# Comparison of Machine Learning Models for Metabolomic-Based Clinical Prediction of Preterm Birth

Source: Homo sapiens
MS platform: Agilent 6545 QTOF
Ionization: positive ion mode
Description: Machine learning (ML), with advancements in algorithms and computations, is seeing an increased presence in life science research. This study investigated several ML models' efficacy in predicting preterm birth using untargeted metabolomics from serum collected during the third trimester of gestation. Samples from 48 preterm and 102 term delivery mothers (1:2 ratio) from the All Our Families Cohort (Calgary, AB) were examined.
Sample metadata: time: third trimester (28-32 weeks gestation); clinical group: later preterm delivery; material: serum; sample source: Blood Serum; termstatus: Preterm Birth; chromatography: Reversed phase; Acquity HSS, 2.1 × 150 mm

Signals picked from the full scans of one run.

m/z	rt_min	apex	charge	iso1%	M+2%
243.120	5.28	3.4e2	-	-	-
279.120	5.28	6.8e2	-	-	-
996.923	5.28	3.1e2	-	-	-
128.951	5.30	4.0e2	-	-	-
111.968	5.30	3.3e2	-	-	-
321.130	5.30	4.6e2	-	-	-
386.240	5.30	3.6e2	-	-	-
89.940	5.30	3.2e2	-	-	-
253.104	5.30	3.0e2	-	-	-
231.157	5.31	1.1e3	-	-	-
206.115	5.31	5.3e2	-	-	-
144.062	5.31	3.4e2	-	-	-
293.136	5.31	2.6e2	-	-	-
343.172	5.31	1.1e3	-	-	-
329.156	5.31	8.2e2	-	-	-
186.149	5.31	2.9e2	-	-	-
261.109	5.32	5.3e2	-	-	-
77.999	5.33	4.3e2	-	-	-
479.281	5.34	8.6e2	-	-	-
265.104	5.34	3.4e2	-	-	-
341.155	5.35	2.4e2	-	-	-
223.093	5.36	7.1e2	-	-	-
74.975	5.36	3.7e2	-	-	-
325.125	5.36	5.1e2	-	-	-
449.233	5.36	3.2e2	-	-	-
56.964	5.37	3.0e2	-	-	-
134.118	5.37	2.8e2	-	-	-
215.065	5.38	6.1e2	-	-	-
69.515	5.38	3.5e2	-	-	-
163.073	5.38	3.3e2	-	-	-
111.968	5.38	3.0e2	-	-	-
100.998	5.38	2.7e2	-	-	-
89.939	5.39	2.9e2	-	-	-
70.513	5.39	2.7e2	-	-	-
289.143	5.41	3.5e2	-	-	-
362.222	5.41	3.2e2	-	-	-
218.211	5.41	7.6e2	-	-	-
285.130	5.41	6.0e2	-	-	-
105.953	5.41	5.0e2	-	-	-
197.117	5.42	6.7e2	-	-	-
